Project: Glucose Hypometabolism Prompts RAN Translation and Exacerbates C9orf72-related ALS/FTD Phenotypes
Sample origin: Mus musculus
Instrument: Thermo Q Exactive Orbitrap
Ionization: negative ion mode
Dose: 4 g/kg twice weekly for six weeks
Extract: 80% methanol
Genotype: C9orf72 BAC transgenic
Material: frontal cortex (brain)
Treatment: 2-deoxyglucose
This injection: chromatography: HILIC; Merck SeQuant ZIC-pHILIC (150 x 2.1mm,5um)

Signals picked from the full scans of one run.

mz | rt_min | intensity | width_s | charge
289.949 | 14.55 | 2.7e4 | 14 | -
365.930 | 14.55 | 2.7e4 | 10 | -
210.972 | 14.57 | 2.4e5 | 13 | -
244.952 | 14.57 | 1.5e5 | 12 | -
322.929 | 14.57 | 9.6e4 | 10 | -
241.002 | 14.57 | 7.6e4 | 14 | -
463.999 | 14.57 | 7.1e4 | 22 | -
345.024 | 14.57 | 4.5e4 | 9 | -
444.021 | 14.57 | 4.5e4 | 17 | -
226.942 | 14.57 | 3.7e4 | 10 | -
139.040 | 14.57 | 2.7e4 | 70 | -
273.883 | 14.57 | 2.6e4 | 94 | -
561.973 | 14.57 | 2.3e4 | 13 | -
290.946 | 14.57 | 2.1e4 | 7 | -
387.035 | 14.59 | 2.9e5 | 10 | 1
519.994 | 14.62 | 2.5e4 | 16 | -
626.051 | 14.64 | 2.9e4 | 17 | -
122.025 | 14.66 | 2.2e5 | 16 | -
216.909 | 14.66 | 1.2e5 | 10 | -
176.926 | 14.66 | 8.4e4 | 9 | -
272.914 | 14.66 | 8.0e4 | 13 | -
404.043 | 14.66 | 7.2e4 | 20 | -
175.937 | 14.66 | 5.5e4 | 16 | -
266.938 | 14.66 | 2.9e4 | 7 | -
89.046 | 14.66 | 2.5e4 | 53 | -
98.956 | 14.68 | 3.4e5 | 13 | -
196.923 | 14.68 | 3.0e5 | 8 | -
187.025 | 14.68 | 1.5e5 | 13 | -
288.987 | 14.68 | 1.1e5 | 12 | -
254.904 | 14.68 | 7.3e4 | 12 | -
196.932 | 14.68 | 7.2e4 | 8 | -
195.927 | 14.68 | 6.5e4 | 8 | -
98.964 | 14.68 | 6.5e4 | 14 | -
218.944 | 14.68 | 6.4e4 | 10 | -
97.959 | 14.68 | 6.0e4 | 14 | -
176.933 | 14.68 | 5.1e4 | 13 | -
272.008 | 14.68 | 5.0e4 | 10 | -
167.504 | 14.68 | 4.9e4 | 13 | -
286.971 | 14.68 | 4.8e4 | 12 | -
272.992 | 14.68 | 3.9e4 | 14 | -
539.983 | 14.68 | 2.6e4 | 9 | -
304.982 | 14.68 | 2.4e4 | 9 | -
299.863 | 14.68 | 2.3e4 | 18 | -
330.892 | 14.70 | 2.1e5 | 16 | 1
253.914 | 14.70 | 1.1e5 | 13 | -
254.911 | 14.70 | 1.0e5 | 16 | -
125.900 | 14.70 | 6.0e4 | 10 | -
178.963 | 14.70 | 5.7e4 | 12 | -
357.998 | 14.70 | 3.9e4 | 14 | -
386.986 | 14.70 | 2.3e4 | 34 | -
272.922 | 14.72 | 2.4e5 | 17 | -
271.925 | 14.72 | 2.2e5 | 17 | 1
426.879 | 14.72 | 9.5e4 | 17 | 1
216.919 | 14.72 | 4.2e4 | 14 | -
408.869 | 14.72 | 2.7e4 | 14 | -
452.876 | 14.72 | 2.7e4 | 12 | -
275.017 | 14.75 | 1.1e5 | 21 | -
158.009 | 14.75 | 6.8e4 | 21 | -
344.029 | 14.77 | 3.0e4 | 9 | -
272.883 | 14.81 | 1.0e5 | 96 | -
229.954 | 14.81 | 4.8e4 | 22 | -
204.938 | 14.81 | 2.2e4 | 22 | -
202.943 | 14.83 | 5.0e4 | 22 | -
246.062 | 14.86 | 9.1e4 | 9 | -
125.900 | 14.86 | 4.2e4 | 7 | -
228.051 | 14.86 | 2.5e4 | 8 | -
174.947 | 14.88 | 3.3e5 | 26 | -
252.924 | 14.88 | 2.8e5 | 22 | -
234.913 | 14.88 | 1.2e5 | 22 | -
138.965 | 14.88 | 5.8e4 | 8 | -
336.898 | 14.88 | 5.5e4 | 83 | -
253.924 | 14.88 | 3.0e4 | 20 | -
408.879 | 14.88 | 2.3e4 | 17 | -
293.045 | 14.90 | 2.2e5 | 12 | 1
189.040 | 14.90 | 3.8e4 | 38 | -
687.107 | 14.90 | 3.3e4 | 13 | -
356.898 | 14.90 | 2.6e4 | 35 | -
343.049 | 14.90 | 2.4e4 | 14 | -
231.949 | 14.90 | 2.1e4 | 21 | -
119.039 | 14.92 | 5.4e4 | 96 | -
128.039 | 14.92 | 2.7e4 | 16 | -
390.913 | 14.94 | 6.4e4 | 12 | -
348.912 | 14.94 | 4.4e4 | 21 | -
79.957 | 14.94 | 2.4e4 | 13 | -
330.901 | 14.97 | 1.2e5 | 22 | -
312.891 | 14.97 | 8.4e4 | 24 | -
139.970 | 14.97 | 6.5e4 | 13 | -
125.900 | 14.97 | 5.4e4 | 21 | -
328.058 | 14.97 | 2.4e4 | 35 | -
176.936 | 14.97 | 2.2e4 | 26 | -
254.920 | 14.97 | 2.1e4 | 30 | -
270.934 | 14.99 | 2.3e4 | 21 | -
328.044 | 15.01 | 5.3e4 | 14 | -
308.072 | 15.01 | 3.6e4 | 26 | -
200.986 | 15.03 | 5.6e4 | 14 | -
363.035 | 15.03 | 2.7e4 | 14 | -
122.025 | 15.05 | 2.2e5 | 7 | -
262.953 | 15.05 | 6.7e4 | 25 | -
254.981 | 15.05 | 5.3e4 | 18 | -
404.962 | 15.05 | 3.5e4 | 10 | -
219.051 | 15.05 | 3.5e4 | 18 | -
310.902 | 15.05 | 2.7e4 | 17 | -
208.934 | 15.07 | 1.2e5 | 16 | -
235.953 | 15.07 | 8.2e4 | 12 | -
525.019 | 15.07 | 7.5e4 | 18 | -
241.086 | 15.07 | 4.2e4 | 18 | -
482.939 | 15.07 | 2.6e4 | 13 | -
319.063 | 15.10 | 2.5e5 | 13 | 1
132.030 | 15.10 | 2.2e5 | 26 | -
227.101 | 15.10 | 9.1e4 | 19 | -
307.080 | 15.10 | 8.7e4 | 26 | -
404.131 | 15.10 | 7.9e4 | 12 | -
210.931 | 15.10 | 4.8e4 | 16 | -
265.057 | 15.10 | 4.2e4 | 18 | -
358.054 | 15.12 | 1.8e5 | 13 | 1
154.947 | 15.12 | 4.6e4 | 22 | -
313.186 | 15.12 | 2.4e4 | 17 | -
271.105 | 15.12 | 2.3e4 | 51 | -
233.978 | 15.14 | 2.2e4 | 21 | -
258.921 | 15.16 | 3.7e4 | 63 | -
198.954 | 15.16 | 3.2e4 | 129 | -
304.061 | 15.18 | 2.9e4 | 21 | -
115.051 | 15.18 | 2.6e4 | 254 | -
173.015 | 15.20 | 4.5e4 | 13 | -
340.923 | 15.20 | 3.3e4 | 35 | -
113.061 | 15.20 | 3.0e4 | 258 | -
172.949 | 15.20 | 2.7e4 | 14 | -
173.019 | 15.20 | 2.1e4 | 8 | -
276.931 | 15.23 | 4.7e4 | 127 | -
191.010 | 15.25 | 2.4e5 | 10 | -
191.007 | 15.25 | 8.9e4 | 22 | -
111.020 | 15.27 | 3.2e5 | 120 | 1
85.029 | 15.27 | 2.9e5 | 13 | 1
190.952 | 15.27 | 9.8e4 | 10 | -
108.045 | 15.27 | 7.6e4 | 315 | -
310.978 | 15.27 | 3.7e4 | 17 | -
109.041 | 15.29 | 1.5e5 | 194 | -
123.902 | 15.29 | 1.5e5 | 6 | -
135.031 | 15.29 | 4.2e4 | 35 | -
119.039 | 15.29 | 3.7e4 | 57 | -
451.948 | 15.29 | 3.5e4 | 21 | -
138.031 | 15.29 | 2.7e4 | 13 | -
250.986 | 15.29 | 2.2e4 | 26 | -
116.035 | 15.31 | 3.3e5 | 6 | -
151.061 | 15.31 | 6.0e4 | 328 | -
125.900 | 15.31 | 5.2e4 | 12 | -
273.010 | 15.31 | 4.7e4 | 21 | -
191.038 | 15.31 | 3.2e4 | 44 | -
273.023 | 15.31 | 3.0e4 | 18 | -
288.988 | 15.31 | 2.6e4 | 14 | -
163.051 | 15.31 | 2.3e4 | 244 | -
119.001 | 15.31 | 2.2e4 | 95 | -
112.999 | 15.33 | 2.7e5 | 19 | -
449.951 | 15.33 | 3.9e4 | 21 | -
161.035 | 15.33 | 3.0e4 | 257 | -
169.050 | 15.33 | 2.5e4 | 23 | -
371.974 | 15.35 | 2.9e5 | 22 | -
293.997 | 15.35 | 2.3e5 | 41 | 1
450.948 | 15.35 | 1.4e5 | 23 | -
137.035 | 15.35 | 1.1e5 | 227 | -
221.066 | 15.35 | 7.5e4 | 327 | -
213.002 | 15.35 | 7.3e4 | 18 | -
217.016 | 15.35 | 4.0e4 | 24 | -
110.025 | 15.38 | 1.8e5 | 127 | -
132.982 | 15.38 | 5.5e4 | 59 | -
125.900 | 15.38 | 5.0e4 | 28 | -
168.066 | 15.38 | 3.1e4 | 174 | -
123.902 | 15.40 | 1.5e5 | 73 | -
191.034 | 15.40 | 6.5e4 | 42 | -
190.999 | 15.40 | 3.8e4 | 19 | -
119.031 | 15.40 | 3.4e4 | 9 | -
111.020 | 15.42 | 3.1e5 | 18 | -
191.013 | 15.42 | 2.6e5 | 26 | 1
270.102 | 15.42 | 1.9e5 | 300 | -
190.991 | 15.42 | 3.8e4 | 24 | -
191.036 | 15.44 | 4.8e4 | 26 | -
119.030 | 15.44 | 3.4e4 | 19 | -
175.024 | 15.48 | 2.8e5 | 17 | 1
157.014 | 15.48 | 3.3e4 | 15 | -
191.384 | 15.48 | 3.2e4 | 28 | -
296.990 | 15.48 | 3.0e4 | 27 | -
191.042 | 15.48 | 2.2e4 | 15 | -
408.891 | 15.48 | 2.2e4 | 56 | -
191.088 | 15.50 | 1.3e5 | 11 | -
87.020 | 15.50 | 5.4e4 | 257 | -
138.031 | 15.50 | 2.5e4 | 131 | -
444.069 | 15.50 | 2.3e4 | 14 | -
422.087 | 15.53 | 3.3e5 | 11 | 1
191.000 | 15.53 | 3.8e4 | 16 | -
223.024 | 15.53 | 2.7e4 | 20 | -
293.063 | 15.53 | 2.7e4 | 25 | -
194.027 | 15.55 | 5.1e4 | 40 | -
271.081 | 15.55 | 4.3e4 | 20 | -
295.996 | 15.55 | 4.0e4 | 26 | -
190.659 | 15.55 | 3.9e4 | 45 | -
174.101 | 15.55 | 3.5e4 | 20 | -
191.090 | 15.57 | 1.6e5 | 8 | -
174.992 | 15.57 | 1.3e5 | 249 | -
190.952 | 15.57 | 9.5e4 | 19 | -
201.025 | 15.57 | 8.5e4 | 286 | -
135.031 | 15.57 | 4.9e4 | 14 | -
173.045 | 15.57 | 2.7e4 | 140 | -
165.056 | 15.57 | 2.2e4 | 20 | -
131.082 | 15.59 | 1.4e5 | 19 | -
121.031 | 15.61 | 3.3e5 | 239 | -
116.035 | 15.61 | 3.3e5 | 18 | -
636.178 | 15.61 | 4.1e4 | 13 | -
119.030 | 15.61 | 3.2e4 | 9 | -
484.048 | 15.63 | 1.5e5 | 13 | 1
255.107 | 15.63 | 1.3e5 | 24 | -
149.024 | 15.63 | 3.9e4 | 254 | -
209.009 | 15.63 | 2.6e4 | 23 | -
190.995 | 15.63 | 2.3e4 | 11 | -
177.019 | 15.63 | 2.1e4 | 126 | -
337.110 | 15.65 | 3.1e4 | 23 | -
96.987 | 15.65 | 2.8e4 | 47 | -
318.511 | 15.67 | 9.1e4 | 14 | -
638.030 | 15.67 | 7.9e4 | 13 | 1
308.507 | 15.67 | 7.6e4 | 15 | 2
135.031 | 15.67 | 3.7e4 | 5 | -
269.518 | 15.69 | 7.4e4 | 14 | -
129.030 | 15.69 | 2.7e4 | 132 | -
111.020 | 15.72 | 2.9e5 | 8 | -
134.025 | 15.72 | 2.8e4 | 253 | -
89.002 | 15.72 | 2.4e4 | 17 | -
260.513 | 15.74 | 3.9e4 | 15 | -
320.978 | 15.76 | 3.7e5 | 12 | 1
159.985 | 15.76 | 1.2e5 | 13 | -
191.088 | 15.76 | 1.0e5 | 5 | -
132.868 | 15.76 | 5.0e4 | 37 | -
342.960 | 15.76 | 4.1e4 | 12 | -
134.865 | 15.76 | 2.7e4 | 42 | -
135.031 | 15.78 | 3.6e4 | 37 | -
191.046 | 15.78 | 2.2e4 | 13 | -
234.913 | 15.80 | 3.8e4 | 36 | -
118.041 | 15.80 | 2.2e4 | 134 | -
252.924 | 15.82 | 8.1e4 | 31 | -
312.891 | 15.82 | 2.9e4 | 21 | -
127.076 | 15.82 | 2.4e4 | 67 | -
139.015 | 15.84 | 5.5e4 | 157 | -
330.901 | 15.84 | 2.8e4 | 30 | -
130.051 | 15.87 | 1.7e5 | 127 | -
109.041 | 15.87 | 1.7e5 | 131 | -
154.965 | 15.87 | 1.5e5 | 18 | -
161.009 | 15.87 | 9.6e4 | 12 | -
338.988 | 15.89 | 2.4e5 | 17 | -
131.035 | 15.89 | 2.1e5 | 125 | -
112.986 | 15.91 | 3.7e5 | 103 | -
116.983 | 15.91 | 5.7e4 | 34 | -
125.900 | 15.91 | 4.1e4 | 25 | -
119.030 | 15.91 | 3.1e4 | 28 | -
119.069 | 15.91 | 2.3e4 | 101 | -
191.012 | 15.93 | 1.5e5 | 8 | -
406.902 | 15.95 | 1.2e5 | 131 | -
360.970 | 15.95 | 3.0e4 | 18 | -
484.879 | 15.95 | 2.7e4 | 26 | -
168.990 | 15.95 | 2.5e4 | 21 | -
240.871 | 15.95 | 2.5e4 | 12 | -
432.125 | 15.97 | 3.0e4 | 13 | -
216.981 | 16.02 | 3.3e4 | 16 | -
404.131 | 16.04 | 1.1e5 | 12 | 1
223.025 | 16.04 | 3.0e4 | 13 | -
131.071 | 16.06 | 4.7e4 | 301 | -
209.030 | 16.08 | 2.6e4 | 116 | -
191.011 | 16.11 | 1.1e5 | 15 | -
159.102 | 16.11 | 3.1e4 | 129 | -
189.004 | 16.13 | 3.5e4 | 11 | -
390.115 | 16.13 | 3.3e4 | 19 | -
141.022 | 16.13 | 2.8e4 | 15 | -
262.954 | 16.13 | 2.2e4 | 53 | -
110.025 | 16.15 | 1.9e5 | 125 | -
579.027 | 16.15 | 9.3e4 | 15 | 1
289.010 | 16.15 | 2.5e4 | 16 | -
159.066 | 16.17 | 5.6e4 | 255 | -
125.044 | 16.17 | 4.3e4 | 249 | -
141.011 | 16.17 | 2.7e4 | 41 | -
521.983 | 16.20 | 8.1e4 | 40 | 1
260.975 | 16.22 | 5.3e4 | 111 | -
119.039 | 16.22 | 4.2e4 | 110 | -
294.029 | 16.22 | 2.2e4 | 12 | -
141.022 | 16.24 | 2.9e4 | 25 | -
237.007 | 16.26 | 3.7e5 | 12 | 1
85.029 | 16.26 | 2.7e5 | 15 | -
142.014 | 16.26 | 2.3e4 | 254 | -
125.900 | 16.28 | 3.7e4 | 9 | -
152.046 | 16.28 | 2.2e4 | 116 | -
191.091 | 16.31 | 2.4e4 | 42 | -
282.957 | 16.33 | 4.6e4 | 99 | -
119.000 | 16.33 | 2.2e4 | 78 | -
197.009 | 16.35 | 2.8e4 | 55 | -
248.023 | 16.39 | 6.6e4 | 28 | -
95.025 | 16.39 | 4.1e4 | 259 | -
204.033 | 16.42 | 2.6e4 | 24 | -
206.997 | 16.42 | 2.2e4 | 11 | -
191.011 | 16.44 | 5.2e4 | 36 | -
125.900 | 16.44 | 4.1e4 | 17 | -
115.040 | 16.46 | 2.6e5 | 131 | -
133.052 | 16.46 | 2.2e4 | 34 | -
184.061 | 16.48 | 3.8e4 | 139 | -
154.062 | 16.51 | 2.4e4 | 123 | -
158.993 | 16.55 | 5.7e4 | 15 | -
364.960 | 16.57 | 3.1e4 | 97 | -
100.985 | 16.60 | 9.0e4 | 65 | -
219.175 | 16.60 | 4.5e4 | 5 | -
191.013 | 16.62 | 3.2e4 | 26 | -
94.980 | 16.66 | 3.1e5 | 58 | -
121.031 | 16.66 | 3.0e5 | 58 | -
181.009 | 16.66 | 9.4e4 | 89 | -
114.936 | 16.66 | 8.0e4 | 19 | -
98.967 | 16.66 | 7.8e4 | 58 | -
141.011 | 16.66 | 2.9e4 | 54 | -
89.046 | 16.66 | 2.2e4 | 74 | -
163.025 | 16.66 | 2.1e4 | 58 | -
125.900 | 16.69 | 4.0e4 | 16 | -
127.001 | 16.69 | 3.1e4 | 104 | -
223.025 | 16.73 | 2.6e4 | 19 | -
179.035 | 16.75 | 4.9e4 | 255 | -
192.911 | 16.80 | 4.7e4 | 74 | -
246.991 | 16.80 | 2.2e4 | 18 | -
102.020 | 16.84 | 1.7e5 | 132 | -
114.936 | 16.84 | 8.1e4 | 18 | -
170.997 | 16.84 | 8.1e4 | 95 | -
214.981 | 16.89 | 9.8e4 | 152 | -
233.924 | 16.89 | 3.6e4 | 74 | -
328.925 | 16.91 | 7.5e4 | 117 | -
137.003 | 16.93 | 2.7e5 | 152 | -
154.947 | 16.93 | 1.1e5 | 89 | -
172.970 | 16.93 | 3.6e4 | 116 | -
178.050 | 16.93 | 2.5e4 | 58 | -
141.012 | 16.96 | 2.7e4 | 35 | -
407.902 | 16.96 | 2.4e4 | 131 | -
139.007 | 17.02 | 3.0e4 | 87 | -
127.004 | 17.07 | 8.5e4 | 158 | -
141.011 | 17.07 | 3.0e4 | 22 | -
345.015 | 17.07 | 2.6e4 | 93 | -
235.953 | 17.09 | 3.1e5 | 74 | -
232.924 | 17.09 | 2.3e5 | 82 | -
173.957 | 17.09 | 1.6e5 | 90 | -
292.946 | 17.09 | 7.6e4 | 73 | -
310.902 | 17.09 | 6.9e4 | 70 | -
233.978 | 17.09 | 5.4e4 | 82 | -
237.004 | 17.09 | 2.8e4 | 20 | -
174.954 | 17.11 | 1.1e5 | 89 | -
125.900 | 17.11 | 3.1e4 | 31 | -
246.981 | 17.14 | 6.0e4 | 97 | -
314.930 | 17.16 | 2.2e4 | 59 | -
118.969 | 17.16 | 2.1e4 | 43 | -
208.934 | 17.18 | 2.5e5 | 91 | -
256.991 | 17.18 | 1.6e5 | 144 | -
313.931 | 17.18 | 1.3e5 | 67 | -
210.931 | 17.18 | 1.0e5 | 87 | -
305.023 | 17.18 | 7.0e4 | 91 | -
142.996 | 17.18 | 6.7e4 | 103 | -
169.098 | 17.18 | 4.1e4 | 252 | -
143.021 | 17.18 | 3.9e4 | 108 | -
292.891 | 17.18 | 3.1e4 | 77 | -
209.934 | 17.18 | 2.9e4 | 75 | -
274.880 | 17.18 | 2.5e4 | 73 | -
391.908 | 17.18 | 2.2e4 | 59 | -
202.943 | 17.20 | 3.2e4 | 61 | -
209.009 | 17.23 | 2.6e5 | 16 | 1
123.056 | 17.23 | 7.9e4 | 300 | -
196.903 | 17.23 | 3.6e4 | 77 | -
234.976 | 17.25 | 3.4e4 | 85 | -
119.039 | 17.25 | 3.4e4 | 39 | -
387.026 | 17.27 | 3.3e4 | 93 | -
452.938 | 17.27 | 2.7e4 | 99 | -
229.954 | 17.27 | 2.7e4 | 66 | -
75.009 | 17.29 | 3.4e5 | 332 | -
236.953 | 17.32 | 3.8e4 | 58 | -
117.929 | 17.32 | 2.9e4 | 69 | -
122.025 | 17.34 | 2.5e5 | 147 | -
191.056 | 17.34 | 7.7e4 | 323 | -
116.972 | 17.34 | 4.8e4 | 104 | -
119.030 | 17.34 | 3.2e4 | 36 | -
237.950 | 17.34 | 2.4e4 | 78 | -
250.947 | 17.36 | 3.7e4 | 104 | -
288.909 | 17.36 | 3.3e4 | 63 | -
141.011 | 17.36 | 3.1e4 | 24 | -
162.983 | 17.36 | 2.6e4 | 58 | -
286.912 | 17.38 | 7.2e4 | 75 | -
237.124 | 17.38 | 5.7e4 | 204 | -
350.860 | 17.38 | 5.1e4 | 73 | -
286.974 | 17.38 | 2.1e4 | 95 | -
142.020 | 17.40 | 1.9e5 | 116 | -
125.900 | 17.40 | 3.4e4 | 16 | -
141.023 | 17.40 | 3.3e4 | 70 | -
223.020 | 17.43 | 1.6e5 | 106 | -
89.027 | 17.43 | 3.0e4 | 38 | -
263.012 | 17.45 | 4.0e4 | 94 | -
174.962 | 17.45 | 2.6e4 | 81 | -
234.921 | 17.45 | 2.3e4 | 71 | -
222.028 | 17.47 | 5.3e4 | 135 | 1
388.892 | 17.49 | 3.3e4 | 103 | -
328.984 | 17.49 | 2.7e4 | 82 | -
434.928 | 17.49 | 2.5e4 | 79 | -
272.883 | 17.52 | 2.4e5 | 74 | -
195.906 | 17.52 | 1.4e5 | 74 | -
273.883 | 17.52 | 5.8e4 | 73 | -
299.002 | 17.52 | 5.0e4 | 131 | -
204.970 | 17.52 | 3.4e4 | 91 | -
302.051 | 17.54 | 1.3e5 | 7 | -
239.140 | 17.54 | 3.0e4 | 210 | -
